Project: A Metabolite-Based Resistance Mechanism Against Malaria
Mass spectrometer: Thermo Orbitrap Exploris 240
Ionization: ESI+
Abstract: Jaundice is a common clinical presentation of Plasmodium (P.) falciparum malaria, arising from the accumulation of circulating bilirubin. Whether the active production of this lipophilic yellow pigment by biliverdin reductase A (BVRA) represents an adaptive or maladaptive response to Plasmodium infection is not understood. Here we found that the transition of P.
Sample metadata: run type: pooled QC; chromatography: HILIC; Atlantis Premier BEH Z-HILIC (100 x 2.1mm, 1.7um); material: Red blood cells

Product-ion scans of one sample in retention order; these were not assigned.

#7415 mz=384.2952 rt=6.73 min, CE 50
{[52.9353,924] [71.3678,1000] [127.5992,930] [156.1897,906] [213.6808,879] [306.6398,932]}

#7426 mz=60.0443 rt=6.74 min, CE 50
{[42.0337,24] [43.0178,333] [47.9041,8] [60.0444,1000]}

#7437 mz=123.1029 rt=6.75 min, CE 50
{[59.0676,163] [76.0942,1000] [80.0496,49] [123.1031,29]}

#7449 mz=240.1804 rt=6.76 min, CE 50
{[58.0652,1000] [83.0862,533] [105.8660,619] [124.0548,558]}

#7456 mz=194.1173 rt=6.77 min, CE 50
{[58.0651,319] [86.0538,82] [107.0493,224] [135.0441,1000] [194.1179,579]}

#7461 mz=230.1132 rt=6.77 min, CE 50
{[58.0651,444] [60.0807,467] [70.0652,1000] [71.0686,544] [142.0863,613] [143.0896,682]}

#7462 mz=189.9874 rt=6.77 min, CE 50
{[45.1292,846] [63.2455,920] [79.4161,1000] [83.4072,912] [85.4301,859] [89.9259,855] [142.9383,918] [148.2315,822]}

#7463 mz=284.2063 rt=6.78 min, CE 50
{[54.0553,902] [61.9068,825] [104.8503,1000] [134.0185,950]}

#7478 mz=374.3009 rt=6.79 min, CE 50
{[52.9805,890] [58.1592,994] [127.7991,912] [135.0436,1000]}

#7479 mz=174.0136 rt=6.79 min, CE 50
{[70.0541,1000] [111.9546,787] [135.8290,900]}

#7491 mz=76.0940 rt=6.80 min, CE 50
{[59.0676,734] [60.0674,94] [62.8613,65] [68.8888,61] [76.0941,1000]}

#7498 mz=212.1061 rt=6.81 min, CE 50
{[58.0651,999] [63.8971,343] [149.8941,371] [168.0692,1000]}

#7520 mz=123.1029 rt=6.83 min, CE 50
{[59.0676,163] [76.0942,1000] [123.1026,40]}

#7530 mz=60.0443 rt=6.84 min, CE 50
{[42.0338,31] [43.0178,378] [52.8615,11] [60.0444,1000]}

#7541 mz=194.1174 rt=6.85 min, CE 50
{[58.0651,286] [70.0652,195] [88.0759,121] [107.0493,203] [132.1019,242] [135.0442,1000] [142.1887,77] [150.1128,229] [194.1179,592]}

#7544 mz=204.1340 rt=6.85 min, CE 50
{[85.0283,1000] [107.0131,119] [145.9156,110] [186.0942,131]}

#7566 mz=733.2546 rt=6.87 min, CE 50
{[122.1109,260] [238.1854,236] [497.1453,268] [498.1494,349] [557.1603,391] [616.1786,1000]}

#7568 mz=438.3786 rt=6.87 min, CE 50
{[129.8006,930] [145.6369,1000]}

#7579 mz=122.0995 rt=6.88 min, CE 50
{[58.0644,193] [75.0908,1000] [76.0942,382] [122.0971,292]}

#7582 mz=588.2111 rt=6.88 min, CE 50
{[92.5342,1000] [161.7384,832] [189.7037,780] [203.4113,808] [203.4359,840] [254.1001,927] [271.5203,847] [535.4419,845] [552.3114,919]}

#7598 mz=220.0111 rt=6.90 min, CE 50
{[56.1817,1000] [64.5282,973] [77.4603,886] [97.8895,869] [142.5255,908] [145.6260,938]}

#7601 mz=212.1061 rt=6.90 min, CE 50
{[58.0652,1000] [78.0388,319] [85.0828,415] [112.9493,317] [168.0688,831]}

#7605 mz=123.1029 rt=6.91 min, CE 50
{[59.0676,152] [76.0941,1000] [123.1031,32]}

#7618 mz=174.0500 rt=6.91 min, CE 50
{[58.0653,338] [114.0907,1000] [129.0518,199] [174.0503,356]}

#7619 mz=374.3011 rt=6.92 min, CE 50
{[58.0024,842] [81.1061,863] [108.9710,894] [119.0487,815] [168.0070,1000] [223.1406,913] [228.8386,832] [331.6833,863]}

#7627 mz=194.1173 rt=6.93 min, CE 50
{[58.0652,339] [70.0652,265] [88.0760,245] [107.0494,189] [114.0912,105] [132.1022,275] [135.0442,1000] [150.1124,233] [157.0412,88] [194.1175,457]}

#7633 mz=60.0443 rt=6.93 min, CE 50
{[42.0338,23] [43.0178,386] [43.9852,9] [60.0444,1000]}

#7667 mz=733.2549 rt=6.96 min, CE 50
{[98.9637,546] [133.9965,569] [226.9976,526] [248.8898,523] [293.9710,505] [299.1429,592] [497.1600,488] [616.1735,1000]}

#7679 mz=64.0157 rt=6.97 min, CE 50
{[46.3066,1000]}

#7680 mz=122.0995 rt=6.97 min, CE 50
{[57.9662,195] [75.0908,1000] [76.0943,369] [122.0968,811]}

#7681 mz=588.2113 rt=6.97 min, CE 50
{[73.0750,817] [105.9391,912] [168.8583,1000] [217.1675,910] [218.2424,958]}

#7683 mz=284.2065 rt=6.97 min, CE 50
{[87.9318,970] [96.0135,1000] [110.9072,864] [111.1445,909]}

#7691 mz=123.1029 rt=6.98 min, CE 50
{[59.0676,144] [76.0942,1000] [80.0495,37] [123.1030,51]}

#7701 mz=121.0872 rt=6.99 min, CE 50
{[62.6066,20] [74.0785,1000] [121.0873,304]}

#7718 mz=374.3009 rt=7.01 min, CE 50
{[72.8610,831] [73.8183,867] [88.7305,1000] [172.8882,846] [184.5278,922] [358.8590,897] [368.7608,854]}

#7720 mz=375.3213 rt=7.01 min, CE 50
{[54.8311,835] [58.5602,1000] [79.7291,908] [83.1345,812] [108.1880,884] [134.6377,845] [139.2475,860] [141.1404,805] [203.1782,788] [211.6991,831] [219.0892,951]}

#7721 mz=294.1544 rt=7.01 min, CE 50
{[53.9438,774] [166.1578,870] [254.7938,1000] [255.7352,908]}

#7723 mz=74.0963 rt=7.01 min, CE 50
{[46.0651,108] [74.0964,1000]}

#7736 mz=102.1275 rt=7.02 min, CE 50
{[41.5409,73] [102.1278,1000]}

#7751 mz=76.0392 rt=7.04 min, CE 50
{[59.0678,1000]}
